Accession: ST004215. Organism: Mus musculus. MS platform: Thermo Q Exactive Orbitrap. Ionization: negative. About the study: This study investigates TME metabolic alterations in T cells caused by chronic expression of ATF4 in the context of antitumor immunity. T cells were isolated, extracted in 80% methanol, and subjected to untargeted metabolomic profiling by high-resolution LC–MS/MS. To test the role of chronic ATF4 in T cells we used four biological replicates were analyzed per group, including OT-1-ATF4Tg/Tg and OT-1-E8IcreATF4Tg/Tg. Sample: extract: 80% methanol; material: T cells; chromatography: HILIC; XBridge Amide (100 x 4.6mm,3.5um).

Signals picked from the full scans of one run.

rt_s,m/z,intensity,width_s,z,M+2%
777,88.849,2.7e4,41,-,-
777,129.777,2.6e4,17,-,-
777,128.187,2.3e4,14,-,-
777,72.993,2.3e4,34,-,-
777,129.210,2.3e4,10,-,-
777,160.911,2.2e4,17,-,-
779,185.093,5.3e4,269,-,-
779,130.105,3.4e4,29,-,-
779,145.041,3.2e4,46,-,-
779,110.036,2.9e4,184,-,-
779,228.064,2.5e4,57,-,-
779,282.957,2.0e4,9,-,-
781,89.047,1.1e5,46,-,-
781,131.093,3.4e4,27,-,-
781,116.105,2.9e4,50,-,-
781,90.031,2.1e4,14,-,-
783,264.473,1.1e5,15,-,-
783,294.484,9.3e4,36,2,-
783,402.011,9.0e4,22,-,-
783,259.022,8.4e4,43,-,-
783,516.973,8.1e4,14,2,-
783,311.469,6.9e4,15,-,-
783,202.026,5.6e4,123,-,-
783,142.975,4.1e4,165,-,-
783,284.978,3.4e4,33,-,-
783,119.039,3.2e4,10,-,-
783,103.003,2.1e4,12,-,-
784,252.490,3.5e5,31,1,-
784,587.980,3.3e5,33,1,-
784,543.943,1.4e5,24,1,-
784,89.015,5.6e4,21,-,-
784,647.931,3.4e4,33,-,-
784,141.030,3.2e4,33,-,-
784,557.940,3.0e4,24,-,-
784,308.491,2.8e4,43,-,-
784,625.939,2.7e4,24,-,-
784,133.076,2.2e4,22,-,-
784,144.030,2.2e4,24,-,-
786,61.020,2.5e4,51,-,-
786,546.946,2.1e4,10,-,-
788,129.931,1.2e5,7,-,-
788,146.082,2.6e4,102,-,-
788,152.047,2.1e4,123,-,-
788,123.009,2.0e4,151,-,-
788,295.140,1.8e4,15,-,-
789,565.927,7.1e4,32,-,-
789,589.978,4.8e4,21,-,-
789,742.071,4.3e4,10,-,-
789,227.104,4.0e4,76,-,-
789,213.150,2.0e4,12,-,-
791,301.475,3.9e4,31,-,-
791,153.031,3.6e4,166,-,-
791,180.042,2.4e4,17,-,-
791,152.035,2.0e4,21,-,-
791,170.057,1.8e4,29,-,-
791,135.066,1.6e4,10,-,-
791,201.113,1.6e4,22,-,-
793,130.077,3.5e4,53,-,-
793,273.483,2.5e4,35,-,-
795,504.943,3.4e5,16,1,-
795,252.463,9.6e4,14,-,-
795,167.035,3.6e4,24,-,-
795,158.995,3.6e4,34,-,-
795,289.961,3.0e4,14,-,-
795,129.092,2.2e4,33,-,-
795,198.113,1.9e4,28,-,-
796,240.977,3.9e5,16,-,-
796,217.003,2.9e5,71,-,-
796,542.898,6.3e4,14,-,-
796,526.925,6.3e4,16,-,-
796,586.934,5.2e4,14,-,-
796,505.460,4.3e4,10,-,-
796,174.992,4.1e4,52,-,-
796,566.952,3.7e4,14,-,-
796,184.002,3.5e4,22,-,-
796,156.998,3.4e4,22,-,-
796,92.026,2.6e4,26,-,-
796,128.040,2.5e4,39,-,-
796,160.911,2.1e4,12,-,-
796,524.443,1.8e4,12,-,-
796,211.072,1.7e4,26,-,-
798,130.051,3.4e5,41,-,-
798,226.029,1.9e5,10,-,-
798,89.002,1.2e5,26,-,-
798,241.479,4.1e4,33,-,-
798,118.023,3.0e4,134,-,-
798,119.039,3.0e4,23,-,-
798,170.046,2.1e4,52,-,-
798,190.108,1.9e4,38,-,-
798,158.061,1.9e4,33,-,-
798,179.083,1.9e4,53,-,-
798,182.057,1.7e4,19,-,-
800,89.113,2.5e5,10,-,-
800,130.083,2.0e5,36,-,-
800,129.019,1.4e5,29,-,-
800,88.937,1.1e5,17,-,-
800,535.084,1.0e5,12,2,-
800,453.066,7.8e4,10,-,-
800,296.977,3.4e4,10,-,-
800,128.030,2.5e4,19,-,-
